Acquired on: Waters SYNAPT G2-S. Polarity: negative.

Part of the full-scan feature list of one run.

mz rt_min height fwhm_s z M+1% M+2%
537.888 11.33 1.8e2 52 - - -
584.806 11.39 4.0e2 36 - - -
789.765 11.39 2.8e2 35 - - -
348.882 11.39 2.5e2 20 - - -
341.002 11.39 2.3e2 20 - - -
228.902 11.39 2.0e2 87 - - -
298.887 11.39 2.0e2 31 - - -
826.806 11.39 1.9e2 48 - - -
230.900 11.39 1.8e2 23 - - -
724.869 11.39 1.8e2 36 - - -
834.729 11.39 1.7e2 44 - - -
689.828 11.39 1.6e2 52 - - -
684.732 11.39 1.6e2 40 - - -
785.756 11.39 1.3e2 24 - - -
668.770 11.44 3.8e2 44 - - -
747.783 11.44 2.6e2 20 - - -
195.906 11.44 2.3e2 52 - - -
137.892 11.44 2.1e2 44 - - -
600.768 11.52 3.2e2 107 - - -
292.985 11.52 2.8e2 84 - - -
770.692 11.52 1.6e2 48 - - -
830.741 11.58 3.6e2 56 1 37 75
469.896 11.58 2.8e2 52 - - -
778.740 11.58 2.4e2 72 - - -
560.797 11.58 2.4e2 33 - - -
816.775 11.58 2.0e2 21 - - -
192.929 11.58 1.8e2 43 - - -
578.868 11.58 1.6e2 35 - - -
749.744 11.58 1.3e2 35 - - -
386.942 11.58 1.3e2 44 - - -
841.784 11.58 1.2e2 24 - - -
585.796 11.58 1.0e2 36 - - -
794.705 11.66 3.8e2 23 - - -
196.946 11.72 6.5e2 24 - - -
220.954 11.72 4.5e2 28 - - -
752.715 11.72 2.6e2 35 - - -
233.973 11.72 2.4e2 61 - - -
290.857 11.72 2.0e2 67 - - -
738.739 11.72 2.0e2 43 - - -
478.844 11.72 1.9e2 33 - - -
374.817 11.72 1.4e2 20 - - -
768.702 11.79 2.0e2 43 - - -
197.962 11.79 1.4e2 48 - - -
432.848 11.85 4.9e2 31 - - -
748.782 11.85 3.7e2 33 - - -
142.927 11.85 3.1e2 115 - - -
309.173 11.85 3.0e2 63 - - -
805.735 11.85 3.0e2 41 - - -
256.904 11.85 2.1e2 36 - - -
820.685 11.85 1.8e2 25 - - -
195.063 11.85 1.8e2 48 - - -
490.817 11.85 1.5e2 41 - - -
491.357 11.91 3.0e2 80 - - -
638.819 11.91 2.9e2 72 - - -
225.956 11.91 2.5e2 89 - - -
796.705 11.91 2.5e2 123 - - -
705.808 11.91 2.4e2 76 - - -
637.824 11.91 2.2e2 15 - - -
185.007 11.91 1.6e2 48 - - -
237.944 11.99 3.9e2 33 - - -
822.722 11.99 2.0e2 48 - - -
147.066 11.99 1.6e2 40 - - -
518.815 11.99 1.5e2 36 - - -
278.971 11.99 1.4e2 33 - - -
810.777 11.99 1.2e2 31 - - -
500.840 12.04 1.1e3 123 - - -
178.051 12.04 8.6e2 236 - - -
486.871 12.04 3.4e2 28 - - -
569.835 12.04 2.2e2 16 - - -
180.922 12.04 1.8e2 20 - - -
282.904 12.04 1.4e2 44 - - -
790.760 12.12 4.6e2 56 - - -
196.024 12.12 2.9e2 219 - - -
341.003 12.12 2.2e2 72 - - -
602.781 12.12 2.0e2 20 - - -
333.939 12.12 1.6e2 35 - - -
381.230 12.18 5.5e2 44 - - -
279.163 12.18 4.3e2 28 - - -
842.786 12.18 3.4e2 36 - - -
849.759 12.18 1.8e2 41 - - -
448.818 12.18 1.8e2 28 - - -
832.787 12.18 1.7e2 33 - - -
766.759 12.18 1.5e2 41 - - -
138.020 12.26 3.9e2 40 - - -
516.819 12.26 3.3e2 31 - - -
560.804 12.26 2.0e2 20 - - -
816.765 12.26 1.7e2 51 - - -
848.725 12.32 3.1e2 44 - - -
167.032 12.32 1.9e2 79 - - -
606.867 12.32 1.8e2 48 - - -
165.041 12.32 1.6e2 40 - - -
660.736 12.32 1.4e2 28 - - -
804.738 12.37 8.3e2 28 - - -
434.853 12.37 3.1e2 44 - - -
621.846 12.37 2.8e2 112 - - -
181.991 12.37 2.8e2 100 - - -
165.978 12.37 2.1e2 52 - - -
721.778 12.37 1.8e2 84 - - -
239.067 12.45 3.3e2 59 - - -
283.109 12.45 2.5e2 23 - - -
